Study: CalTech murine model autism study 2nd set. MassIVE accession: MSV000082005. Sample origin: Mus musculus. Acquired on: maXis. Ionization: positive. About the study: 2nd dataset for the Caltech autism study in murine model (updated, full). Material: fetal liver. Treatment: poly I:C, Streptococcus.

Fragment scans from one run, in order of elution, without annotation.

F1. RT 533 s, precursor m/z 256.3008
[166.9770,93%]
[177.0072,47%]
[182.1016,47%]
[183.9677,42%]
[186.9501,49%]
[194.0067,88%]
[201.1068,33%]
[202.9317,100%]
[223.0501,51%]
[223.2034,40%]
[237.2383,47%]
[243.0591,35%]
[249.0274,56%]

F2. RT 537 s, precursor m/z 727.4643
[106.0892,1%]
[140.0677,2%]
[184.0750,15%]
[199.0936,1%]
[269.2272,1%]
[318.1219,1%]
[341.3080,2%]
[342.9742,1%]
[368.1359,1%]
[375.1329,1%]
[381.0538,1%]
[398.9270,1%]
[421.1850,1%]
[427.0415,1%]
[453.0701,1%]
[459.1873,1%]
[463.2326,2%]
[464.3454,1%]
[518.8463,1%]
[639.2868,4%]
[640.2845,1%]
[641.3568,2%]
[642.3564,1%]
[678.0530,1%]
[694.5277,1%]
[723.5106,3%]
[725.8076,1%]
[727.4631,100%]

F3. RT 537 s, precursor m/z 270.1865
[144.0771,6%]
[149.0125,4%]
[156.0661,5%]
[170.0926,3%]
[172.1160,20%]
[173.9917,9%]
[176.1261,8%]
[177.0100,3%]
[184.1079,7%]
[185.1175,4%]
[186.1265,16%]
[191.1812,7%]
[201.0112,6%]
[212.1422,12%]
[214.1588,57%]
[215.1604,18%]
[217.1949,6%]
[246.9846,6%]
[267.1535,6%]
[270.1888,100%]

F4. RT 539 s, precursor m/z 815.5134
[89.0578,1%]
[184.0742,12%]
[185.0587,1%]
[185.0755,2%]
[243.1248,1%]
[271.1516,1%]
[287.1439,1%]
[293.2439,1%]
[337.2661,1%]
[341.3062,1%]
[366.1311,1%]
[435.2239,1%]
[479.2486,1%]
[530.0367,1%]
[559.9840,1%]
[716.9316,1%]
[729.3969,2%]
[730.4036,2%]
[794.7099,1%]
[798.7985,1%]
[811.5614,4%]
[811.6757,1%]
[812.5600,2%]
[812.6007,1%]
[812.6579,1%]
[813.4401,1%]
[813.6823,1%]
[815.5144,100%]

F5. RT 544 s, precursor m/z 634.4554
[87.0426,8%]
[89.0615,20%]
[133.0877,13%]
[134.0843,9%]
[135.0772,6%]
[150.0567,7%]
[165.0934,8%]
[177.1037,9%]
[184.0754,16%]
[186.0790,6%]
[214.1214,6%]
[247.2058,20%]
[275.2455,6%]
[291.2311,55%]
[292.2485,10%]
[308.0818,8%]
[491.3044,6%]
[513.7147,7%]
[553.3007,8%]
[562.7858,7%]
[571.8138,8%]
[573.4095,8%]
[595.9462,6%]
[599.4146,7%]
[617.4282,32%]
[618.4335,11%]
[631.7985,7%]
[634.4557,100%]

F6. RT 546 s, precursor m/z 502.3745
[104.1061,15%]
[133.0878,19%]
[134.0656,13%]
[140.0703,19%]
[177.1200,16%]
[247.2080,11%]
[265.1658,18%]
[276.8924,22%]
[291.2133,11%]
[291.2402,20%]
[322.9861,10%]
[359.2100,26%]
[360.2096,11%]
[373.1648,12%]
[387.4533,10%]
[407.2609,11%]
[411.7699,11%]
[412.2835,14%]
[433.9686,11%]
[435.1833,11%]
[451.2035,11%]
[463.7632,10%]
[481.7451,10%]
[485.3453,67%]
[486.3531,23%]
[499.7890,12%]
[500.3727,19%]
[502.3767,100%]

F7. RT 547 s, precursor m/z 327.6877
[77.0006,27%]
[85.0631,12%]
[90.0533,16%]
[92.0522,13%]
[112.9917,12%]
[114.0839,18%]
[118.9176,15%]
[121.0127,12%]
[139.1093,15%]
[169.0043,15%]
[184.0202,22%]
[184.0732,28%]
[189.0106,19%]
[198.9675,44%]
[210.9675,20%]
[221.9934,13%]
[228.9790,34%]
[256.0061,13%]
[257.0028,12%]
[261.1331,15%]
[263.1576,13%]
[270.1387,16%]
[285.1172,16%]
[287.9743,14%]
[291.1678,35%]
[300.1820,21%]
[311.6830,28%]
[327.6842,100%]

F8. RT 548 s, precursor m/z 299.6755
[81.0701,22%]
[91.0546,31%]
[95.0871,30%]
[104.1074,27%]
[109.0969,29%]
[140.0021,29%]
[148.1894,25%]
[157.1031,36%]
[161.0777,26%]
[187.1606,47%]
[190.9647,25%]
[198.9664,27%]
[210.9833,25%]
[211.2015,23%]
[217.9926,33%]
[231.9687,31%]
[233.0031,32%]
[233.1132,38%]
[255.2067,27%]
[258.0271,23%]
[258.2813,26%]
[282.2741,25%]
[283.2591,30%]
[291.1477,33%]
[291.1707,67%]
[292.2322,25%]
[293.7457,23%]
[299.6760,100%]

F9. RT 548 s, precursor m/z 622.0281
[104.1058,8%]
[184.0735,7%]
[196.1045,3%]
[229.8997,3%]
[265.0204,6%]
[271.9460,3%]
[292.2365,3%]
[309.9553,5%]
[331.9579,3%]
[341.3038,4%]
[351.9590,7%]
[358.3065,4%]
[393.9662,4%]
[413.9891,5%]
[443.2185,3%]
[451.7586,4%]
[474.3123,4%]
[475.9901,8%]
[477.9891,4%]
[481.0292,3%]
[496.3483,7%]
[540.0020,13%]
[544.2991,3%]
[558.0290,6%]
[575.6782,3%]
[619.3760,5%]
[620.3591,9%]
[622.0293,100%]

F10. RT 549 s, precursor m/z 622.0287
[86.0945,2%]
[104.1172,3%]
[142.1213,2%]
[146.0529,3%]
[184.0731,8%]
[203.0509,3%]
[245.8995,3%]
[245.9371,2%]
[258.1099,3%]
[283.0144,4%]
[289.9427,3%]
[294.7911,3%]
[309.2729,2%]
[320.2692,3%]
[323.2514,4%]
[341.3097,5%]
[393.9826,5%]
[396.7148,3%]
[455.9894,3%]
[476.0700,3%]
[477.9889,4%]
[493.3368,3%]
[537.9626,3%]
[540.0045,11%]
[593.5278,3%]
[593.6215,3%]
[619.3743,5%]
[622.0256,100%]

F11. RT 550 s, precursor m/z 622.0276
[163.1103,4%]
[172.0642,4%]
[184.0728,12%]
[204.9795,3%]
[213.9240,4%]
[227.9727,3%]
[247.9313,6%]
[250.9060,6%]
[265.2770,3%]
[274.9300,5%]
[291.9471,3%]
[309.9538,4%]
[324.9626,4%]
[332.9496,5%]
[351.9573,5%]
[393.9745,9%]
[455.9894,4%]
[456.8117,4%]
[477.9848,9%]
[485.2242,5%]
[500.2052,4%]
[525.2083,4%]
[535.6243,4%]
[540.0101,12%]
[590.5253,5%]
[619.3787,5%]
[619.4217,4%]
[622.0302,100%]

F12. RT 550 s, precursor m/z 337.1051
[83.0824,6%]
[109.0269,7%]
[110.8871,9%]
[125.0136,9%]
[155.1042,5%]
[155.1459,4%]
[175.9988,4%]
[176.9997,8%]
[183.9138,5%]
[184.0750,11%]
[193.1159,5%]
[223.0440,6%]
[232.9793,11%]
[254.1570,5%]
[290.0718,10%]
[291.0855,10%]
[306.9435,9%]
[309.1663,10%]
[319.2741,4%]
[322.1532,5%]
[335.1366,8%]
[335.2519,4%]
[337.1041,100%]

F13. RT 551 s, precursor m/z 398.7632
[125.0019,12%]
[133.0569,12%]
[139.0365,9%]
[157.0987,9%]
[172.9552,10%]
[190.0873,9%]
[191.0242,9%]
[264.2701,9%]
[283.8997,16%]
[299.3102,9%]
[319.1896,32%]
[331.2131,15%]
[334.2520,9%]
[337.2071,100%]
[338.2100,18%]
[339.2106,18%]
[344.8767,9%]
[353.2266,10%]
[355.2143,43%]
[357.2324,12%]
[358.2335,14%]
[360.2292,11%]
[375.0769,9%]
[379.2186,9%]
[396.4270,10%]
[397.2137,11%]
[397.2496,14%]
[398.7645,26%]

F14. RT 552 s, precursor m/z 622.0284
[123.9981,3%]
[164.9644,3%]
[168.0036,4%]
[173.0403,3%]
[184.0743,8%]
[206.9734,3%]
[232.9169,3%]
[232.9915,3%]
[245.9311,3%]
[274.9342,9%]
[287.9467,4%]
[324.2032,3%]
[341.3065,7%]
[373.9707,6%]
[377.2000,3%]
[378.2202,3%]
[433.9482,3%]
[464.7480,3%]
[478.9977,4%]
[507.2736,3%]
[529.7686,3%]
[540.0029,7%]
[541.0095,3%]
[547.9216,3%]
[558.0103,4%]
[568.0530,3%]
[619.3527,5%]
[622.0322,100%]

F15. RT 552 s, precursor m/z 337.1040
[76.0258,9%]
[83.0846,8%]
[157.1204,10%]
[161.1351,5%]
[163.0439,5%]
[167.0205,7%]
[190.9405,8%]
[195.0639,9%]
[239.1532,16%]
[241.1116,9%]
[245.0206,10%]
[245.2247,8%]
[263.2312,5%]
[265.7103,4%]
[267.7554,5%]
[288.0205,8%]
[290.0746,10%]
[296.9240,9%]
[303.2524,5%]
[312.1422,7%]
[335.1501,7%]
[335.2743,17%]
[337.1086,100%]

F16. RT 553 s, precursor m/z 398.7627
[86.0957,41%]
[119.0469,11%]
[129.0547,12%]
[151.9380,10%]
[180.9600,25%]
[181.0172,9%]
[181.0896,9%]
[222.0830,9%]
[251.1332,10%]
[253.1420,9%]
[266.9260,9%]
[270.2662,10%]
[274.1822,10%]
[292.1298,13%]
[295.1913,14%]
[296.9486,10%]
[305.1112,9%]
[313.2072,15%]
[319.1856,10%]
[331.2132,16%]
[337.2060,100%]
[338.2050,30%]
[339.2218,32%]
[340.2295,28%]
[355.2234,13%]
[356.2189,23%]
[380.3908,11%]
[397.2576,11%]

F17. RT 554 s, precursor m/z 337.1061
[108.8529,8%]
[109.1057,9%]
[121.1058,8%]
[123.1157,9%]
[133.0854,13%]
[169.0861,4%]
[171.1384,12%]
[180.0224,7%]
[180.1918,11%]
[192.8934,9%]
[243.2021,8%]
[244.9950,10%]
[245.2290,6%]
[254.0427,10%]
[275.1966,6%]
[281.2371,5%]
[282.2151,13%]
[284.1477,4%]
[292.9671,6%]
[305.0628,8%]
[307.7601,6%]
[309.0248,4%]
[321.2110,10%]
[335.1870,5%]
[335.2012,7%]
[337.1067,100%]

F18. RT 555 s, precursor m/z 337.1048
[100.0451,7%]
[115.0357,11%]
[121.1011,11%]
[137.0820,6%]
[151.0953,8%]
[156.0752,8%]
[166.1399,6%]
[182.1391,9%]
[194.9743,9%]
[201.1628,7%]
[236.1342,9%]
[240.1226,6%]
[245.1209,6%]
[245.2370,9%]
[250.1114,9%]
[263.0067,9%]
[263.2286,7%]
[267.0319,5%]
[278.8898,5%]
[281.2089,10%]
[288.1232,10%]
[294.9034,8%]
[307.2654,6%]
[314.8547,5%]
[319.2488,6%]
[335.2249,7%]
[335.3131,7%]
[337.1053,100%]

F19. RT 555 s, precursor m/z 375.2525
[111.1174,9%]
[145.0981,8%]
[184.0707,8%]
[185.0779,7%]
[190.0188,4%]
[195.0950,6%]
[205.0858,12%]
[222.0996,8%]
[229.9790,6%]
[230.0783,11%]
[263.2354,6%]
[284.9418,7%]
[295.9731,5%]
[309.2297,4%]
[332.1597,4%]
[332.7732,7%]
[336.0340,8%]
[364.7394,10%]
[372.9951,3%]
[373.2544,15%]
[375.2498,100%]

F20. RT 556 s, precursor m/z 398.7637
[86.0949,22%]
[125.0018,25%]
[138.0340,12%]
[150.1259,11%]
[158.9160,11%]
[163.0332,11%]
[181.0273,13%]
[184.0775,11%]
[205.1432,15%]
[217.0752,19%]
[221.0716,14%]
[250.0835,15%]
[257.1103,11%]
[274.9173,14%]
[297.1692,15%]
[319.2007,21%]
[320.1978,17%]
[331.2182,35%]
[337.0010,20%]
[337.2058,100%]
[338.2070,36%]
[339.2743,12%]
[343.0980,13%]
[355.2119,18%]
[357.2380,15%]
[396.9392,14%]
[397.2482,17%]
[398.7635,71%]

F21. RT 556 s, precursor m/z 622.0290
[184.0728,10%]
[221.9324,2%]
[243.9397,4%]
[245.9377,10%]
[246.9196,3%]
[269.9376,4%]
[287.9540,5%]
[307.9657,4%]
[321.0944,2%]
[321.2367,5%]
[330.6793,2%]
[339.2386,3%]
[351.9615,4%]
[352.9445,3%]
[411.9795,3%]
[419.1867,2%]
[444.2058,3%]
[457.9835,3%]
[461.2818,4%]
[470.0510,2%]
[475.9881,5%]
[481.2219,3%]
[487.3024,3%]
[540.0029,3%]
[558.0282,5%]
[602.3737,4%]
[619.3688,3%]
[622.0273,100%]

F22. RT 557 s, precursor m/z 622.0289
[171.1017,3%]
[185.0809,3%]
[245.9317,4%]
[253.0703,4%]
[261.2261,3%]
[267.9425,4%]
[276.9510,3%]
[290.9341,6%]
[308.9235,3%]
[311.9457,5%]
[321.2094,3%]
[331.9588,6%]
[352.8107,3%]
[413.9791,3%]
[415.9702,4%]
[445.2674,3%]
[457.8095,4%]
[457.9835,6%]
[477.9825,3%]
[491.2543,3%]
[506.4993,5%]
[540.0103,10%]
[559.0200,5%]
[563.2167,4%]
[573.8465,3%]
[574.3913,4%]
[604.3165,3%]
[622.0277,100%]

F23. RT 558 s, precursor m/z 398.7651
[84.0835,13%]
[86.0904,13%]
[109.1000,12%]
[125.0038,13%]
[130.0506,14%]
[164.0299,14%]
[170.9761,15%]
[183.0375,17%]
[184.0788,29%]
[255.1256,15%]
[273.2172,11%]
[313.1799,11%]
[313.2144,22%]
[319.1933,13%]
[329.1963,13%]
[331.2099,47%]
[331.2973,11%]
[337.2072,83%]
[338.2068,49%]
[339.2207,21%]
[350.1937,13%]
[351.2155,13%]
[355.2137,39%]
[356.1982,13%]
[367.0004,13%]
[380.0972,12%]
[397.2392,32%]
[398.7636,100%]

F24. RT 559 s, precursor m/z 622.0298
[112.0168,3%]
[146.9858,3%]
[184.0781,4%]
[208.9227,3%]
[254.9420,3%]
[264.2702,3%]
[270.3103,3%]
[274.9312,4%]
[305.0431,3%]
[333.1811,3%]
[335.1977,3%]
[339.3011,3%]
[351.9607,3%]
[352.9453,3%]
[353.9514,4%]
[393.9680,7%]
[403.7659,3%]
[423.9312,3%]
[455.9890,7%]
[479.3214,3%]
[558.0103,4%]
[566.2827,3%]
[573.1660,3%]
[585.3956,3%]
[603.2357,3%]
[606.3452,3%]
[619.4473,8%]
[622.0325,100%]

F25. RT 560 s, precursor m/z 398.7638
[118.9177,8%]
[137.0011,8%]
[147.9230,8%]
[162.9536,8%]
[163.0161,13%]
[168.0424,8%]
[184.0772,8%]
[215.0317,8%]
[219.1849,8%]
[223.1376,10%]
[258.1194,8%]
[272.1411,8%]
[311.2863,7%]
[312.7686,8%]
[319.1959,20%]
[332.2359,10%]
[337.2048,100%]
[338.2100,32%]
[339.2218,14%]
[342.0700,8%]
[351.1400,9%]
[355.2133,21%]
[359.2356,8%]
[388.2871,8%]
[389.1997,8%]
[396.2358,8%]
[396.7258,9%]
[398.7663,17%]

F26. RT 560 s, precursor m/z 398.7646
[86.0982,11%]
[119.9930,6%]
[121.0917,6%]
[124.9980,7%]
[130.9368,6%]
[149.9852,6%]
[163.0162,6%]
[223.0608,6%]
[281.1288,6%]
[289.1929,5%]
[293.1057,6%]
[313.2053,9%]
[321.2019,6%]
[337.2058,100%]
[338.2179,13%]
[339.2140,11%]
[340.0334,5%]
[340.2255,12%]
[341.2012,7%]
[355.2173,10%]
[356.2144,7%]
[357.1359,5%]
[357.2315,5%]
[360.2118,6%]
[360.8370,5%]
[371.7483,5%]
[394.0193,5%]
[397.2416,5%]

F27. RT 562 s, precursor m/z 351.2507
[75.0274,8%]
[125.8630,12%]
[149.0132,6%]
[159.9886,6%]
[172.9398,6%]
[176.9669,8%]
[243.0835,7%]
[252.9234,5%]
[320.6569,3%]
[331.3043,4%]
[347.0561,6%]
[349.1433,5%]
[349.1704,6%]
[349.2823,7%]
[351.2475,100%]

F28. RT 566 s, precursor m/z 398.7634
[86.0978,7%]
[125.0006,12%]
[143.0872,8%]
[163.0187,12%]
[167.0375,7%]
[181.0184,6%]
[181.1020,6%]
[184.0434,7%]
[184.0710,26%]
[311.1735,7%]
[312.3217,6%]
[312.8739,9%]
[319.1901,16%]
[320.1940,7%]
[331.2154,20%]
[337.2068,100%]
[338.2109,31%]
[339.1916,10%]
[340.2158,8%]
[348.7450,7%]
[355.2230,12%]
[357.2360,8%]
[376.9431,7%]
[379.3121,9%]
[386.2977,6%]
[396.7379,9%]
[397.2295,9%]
[398.7625,64%]

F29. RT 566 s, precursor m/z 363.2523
[126.1355,8%]
[150.0252,5%]
[155.1000,5%]
[159.1201,5%]
[184.0680,5%]
[191.0366,6%]
[206.9347,5%]
[214.9619,3%]
[247.1848,6%]
[250.1781,6%]
[259.0256,7%]
[264.2659,9%]
[287.0164,8%]
[292.9139,7%]
[301.1692,5%]
[317.2310,3%]
[320.1380,5%]
[321.1456,4%]
[324.3553,6%]
[329.2151,7%]
[332.3751,4%]
[336.8220,11%]
[337.1981,6%]
[339.0323,4%]
[360.8123,6%]
[363.2545,100%]

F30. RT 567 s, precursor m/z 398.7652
[86.0972,8%]
[124.9908,7%]
[157.0443,8%]
[157.9993,10%]
[163.0132,10%]
[164.0215,10%]
[181.0283,7%]
[184.0712,8%]
[198.9702,9%]
[210.1574,10%]
[212.2458,8%]
[217.1671,9%]
[231.0580,7%]
[269.1411,7%]
[277.2044,8%]
[313.1992,18%]
[331.2166,25%]
[337.0990,15%]
[337.2072,100%]
[338.2132,11%]
[338.2787,9%]
[339.2119,15%]
[355.1972,13%]
[356.2253,11%]
[358.9808,10%]
[367.1914,8%]
[373.1516,7%]
[398.7633,42%]

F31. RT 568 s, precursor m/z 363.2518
[77.0030,9%]
[86.0974,7%]
[131.0856,10%]
[147.0573,9%]
[153.0583,6%]
[173.1313,5%]
[205.1227,4%]
[230.9527,5%]
[250.8942,5%]
[257.0682,6%]
[272.1225,9%]
[343.2545,8%]
[354.2672,7%]
[361.2206,6%]
[363.2511,100%]

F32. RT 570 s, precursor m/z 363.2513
[133.0630,4%]
[145.1016,4%]
[184.0715,7%]
[241.0137,5%]
[268.0474,10%]
[311.1922,6%]
[323.2588,8%]
[336.1411,5%]
[340.1995,5%]
[341.2355,9%]
[342.1737,7%]
[346.6900,7%]
[349.2566,6%]
[360.0886,4%]
[361.1767,18%]
[361.2429,5%]
[363.2488,100%]

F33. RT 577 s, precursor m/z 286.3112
[84.0458,10%]
[133.9604,11%]
[147.1150,10%]
[149.0174,10%]
[161.1339,13%]
[181.1094,19%]
[188.1495,10%]
[203.1256,8%]
[219.2086,9%]
[235.0187,8%]
[237.2287,8%]
[267.1121,15%]
[269.2154,8%]
[269.2503,19%]
[272.2322,22%]
[274.1691,14%]
[284.3040,6%]
[284.3319,62%]
[286.3110,100%]

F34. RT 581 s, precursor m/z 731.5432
[125.0009,4%]
[184.0742,100%]
[185.0763,5%]
[377.2671,85%]
[378.2696,20%]
[731.5354,5%]

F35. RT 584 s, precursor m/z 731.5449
[124.9995,5%]
[184.0737,100%]
[377.2659,21%]
[378.2681,5%]
[731.5532,4%]

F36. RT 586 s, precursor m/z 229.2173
[86.0956,9%]
[89.0583,22%]
[103.0776,6%]
[111.0966,12%]
[115.9616,10%]
[120.9614,10%]
[129.0886,10%]
[141.9835,6%]
[162.0039,7%]
[163.9592,8%]
[181.9732,10%]
[183.0796,8%]
[184.9306,5%]
[186.9500,23%]
[188.9357,6%]
[211.0779,7%]
[211.1290,11%]
[224.0448,6%]
[229.2150,100%]

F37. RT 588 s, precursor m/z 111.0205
[88.0052,42%]
[97.0095,100%]
[99.0211,10%]
[106.0131,46%]
[109.0166,23%]

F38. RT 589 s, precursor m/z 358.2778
[95.0345,3%]
[95.0838,14%]
[101.0577,4%]
[124.1103,4%]
[134.0265,3%]
[140.0681,3%]
[154.1670,4%]
[156.1732,3%]
[157.9859,4%]
[184.8795,4%]
[230.9316,3%]
[254.2860,19%]
[257.2640,3%]
[266.9662,3%]
[268.3118,4%]
[296.2338,4%]
[298.2729,3%]
[310.2631,6%]
[312.2700,3%]
[317.1815,4%]
[321.1729,3%]
[323.1186,3%]
[335.1923,6%]
[341.2393,3%]
[342.2288,4%]
[356.2272,5%]
[356.2881,8%]
[358.2744,100%]

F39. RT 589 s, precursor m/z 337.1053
[151.0774,10%]
[154.9972,5%]
[162.9645,7%]
[163.1069,7%]
[163.9878,5%]
[169.0130,5%]
[172.9870,6%]
[183.0287,6%]
[184.9827,5%]
[203.0200,5%]
[207.0215,5%]
[210.9308,6%]
[215.0582,7%]
[218.0532,9%]
[221.0479,5%]
[221.0788,7%]
[226.0926,5%]
[237.0643,6%]
[239.0488,9%]
[243.0269,6%]
[258.9187,8%]
[272.1559,8%]
[287.0824,5%]
[295.0917,12%]
[327.1405,7%]
[335.1513,16%]
[335.2536,22%]
[337.1053,100%]

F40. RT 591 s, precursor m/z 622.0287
[167.9409,3%]
[186.9676,2%]
[199.1479,3%]
[203.9659,3%]
[214.0986,2%]
[242.0686,3%]
[245.9418,3%]
[247.9306,3%]
[274.0897,2%]
[274.9329,5%]
[285.9457,2%]
[289.9385,3%]
[393.3340,2%]
[393.9901,3%]
[398.7588,2%]
[421.2836,3%]
[471.7614,3%]
[477.9911,4%]
[539.9755,2%]
[540.0117,11%]
[558.0074,3%]
[563.2559,3%]
[565.8067,2%]
[619.3674,3%]
[619.5199,3%]
[619.8978,3%]
[620.2847,3%]
[622.0295,100%]

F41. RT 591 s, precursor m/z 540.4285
[89.9987,3%]
[167.1423,3%]
[169.0840,17%]
[176.1509,3%]
[223.1684,3%]
[227.0631,3%]
[240.0986,3%]
[252.9886,3%]
[270.2809,49%]
[271.2870,12%]
[288.2900,5%]
[297.1674,4%]
[339.2231,5%]
[374.0606,2%]
[398.7650,3%]
[399.7624,2%]
[400.2723,4%]
[401.7450,3%]
[437.3363,3%]
[478.3346,5%]
[482.1252,2%]
[492.2674,3%]
[494.0224,3%]
[497.2437,3%]
[504.0851,2%]
[522.3809,3%]
[538.0527,3%]
[540.4280,100%]

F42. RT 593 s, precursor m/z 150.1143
[112.9049,7%]
[118.9660,5%]
[130.9813,10%]
[131.0831,10%]
[132.0010,6%]
[132.0995,24%]
[135.1019,9%]
[146.0283,7%]
[150.1124,100%]

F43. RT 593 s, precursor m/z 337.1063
[119.0851,6%]
[151.1001,12%]
[163.9908,9%]
[172.9891,9%]
[174.9966,9%]
[191.0045,10%]
[195.0329,6%]
[217.0603,8%]
[249.2607,7%]
[263.2353,7%]
[285.9427,16%]
[291.8890,12%]
[308.9087,9%]
[311.2128,6%]
[312.2165,5%]
[319.2386,5%]
[331.8823,4%]
[333.6805,4%]
[335.1451,16%]
[335.1899,8%]
[335.2534,34%]
[337.1039,100%]

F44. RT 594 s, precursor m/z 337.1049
[130.9852,5%]
[165.0881,5%]
[167.0023,6%]
[184.0782,5%]
[187.0380,5%]
[198.8703,3%]
[199.0593,7%]
[203.0187,7%]
[207.9954,4%]
[215.0235,4%]
[215.0607,3%]
[241.0533,5%]
[302.8643,3%]
[305.0978,6%]
[306.9897,5%]
[317.1482,7%]
[330.9660,3%]
[335.1540,7%]
[335.1911,4%]
[335.2237,3%]
[335.2595,11%]
[335.3540,3%]
[337.1051,100%]

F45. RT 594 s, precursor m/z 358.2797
[76.0216,3%]
[97.1034,5%]
[121.1073,8%]
[141.0788,6%]
[182.1938,6%]
[184.0739,5%]
[204.1614,8%]
[230.0822,6%]
[264.2747,11%]
[296.2344,4%]
[301.2202,5%]
[312.2717,14%]
[316.1479,7%]
[333.2999,7%]
[335.1880,8%]
[335.9892,5%]
[341.2606,5%]
[342.2346,5%]
[342.2578,4%]
[355.1682,5%]
[356.2828,4%]
[358.2762,100%]

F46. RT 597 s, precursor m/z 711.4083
[163.0676,2%]
[174.0326,2%]
[183.8937,3%]
[184.0753,7%]
[185.0801,2%]
[219.1730,7%]
[220.1743,2%]
[279.1214,3%]
[324.1807,3%]
[391.9874,2%]
[443.2448,3%]
[458.3100,2%]
[463.2310,3%]
[476.1910,3%]
[477.7755,3%]
[482.0036,2%]
[483.7471,2%]
[499.6751,2%]
[553.7926,3%]
[589.3546,3%]
[607.3990,2%]
[655.3428,13%]
[656.3686,7%]
[658.3708,2%]
[663.2120,2%]
[679.1303,3%]
[709.3981,3%]
[711.4094,100%]

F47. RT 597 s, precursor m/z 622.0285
[169.0113,4%]
[184.0737,8%]
[212.9136,3%]
[213.1089,4%]
[217.0202,5%]
[246.9258,3%]
[252.1105,3%]
[269.9667,5%]
[274.9364,8%]
[279.1586,3%]
[280.1201,3%]
[289.9496,5%]
[309.0042,4%]
[319.3868,4%]
[351.9549,3%]
[352.9424,6%]
[413.9689,4%]
[417.2500,5%]
[424.2422,4%]
[455.9868,4%]
[475.9922,4%]
[477.9903,5%]
[500.7665,3%]
[540.0102,10%]
[541.0197,3%]
[557.9991,6%]
[619.3649,6%]
[622.0292,100%]

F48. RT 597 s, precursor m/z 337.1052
[167.0173,4%]
[169.0155,5%]
[189.0081,4%]
[197.0428,3%]
[224.8613,4%]
[235.8926,5%]
[240.2235,7%]
[275.0646,5%]
[303.9614,5%]
[308.8625,5%]
[315.9286,9%]
[318.6698,6%]
[335.1215,4%]
[335.1530,12%]
[335.2556,52%]
[337.1064,100%]

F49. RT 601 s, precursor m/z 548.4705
[203.1413,2%]
[219.1759,44%]
[220.1815,5%]
[270.2816,54%]
[271.2786,7%]
[288.2936,3%]
[305.2037,2%]
[311.1885,9%]
[329.1985,5%]
[455.3224,3%]
[548.4684,100%]

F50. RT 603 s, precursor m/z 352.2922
[103.9382,4%]
[124.9992,7%]
[150.1480,4%]
[157.0316,5%]
[171.0321,7%]
[184.0741,100%]
[185.0743,4%]
[189.0060,6%]
[203.0253,4%]
[227.0676,7%]
[264.2701,76%]
[265.2462,4%]
[265.2764,8%]
[313.2974,4%]
[322.2389,4%]
[329.1662,15%]
[331.1456,5%]
[331.3065,8%]
[343.2911,24%]
[343.7878,10%]
[344.2868,8%]
[349.2368,4%]

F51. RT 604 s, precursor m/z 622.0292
[136.9599,3%]
[204.9793,3%]
[213.9101,3%]
[245.9366,4%]
[285.9504,3%]
[287.9496,4%]
[289.9463,5%]
[309.9529,5%]
[311.0127,4%]
[325.2971,4%]
[330.0268,3%]
[331.9525,7%]
[337.2058,4%]
[349.9407,3%]
[367.1951,23%]
[371.2654,4%]
[371.7878,5%]
[372.2710,3%]
[385.2014,3%]
[391.9741,3%]
[471.1627,3%]
[475.9920,5%]
[477.9892,5%]
[539.9989,4%]
[541.0231,3%]
[558.0076,3%]
[619.3714,8%]
[622.0289,100%]
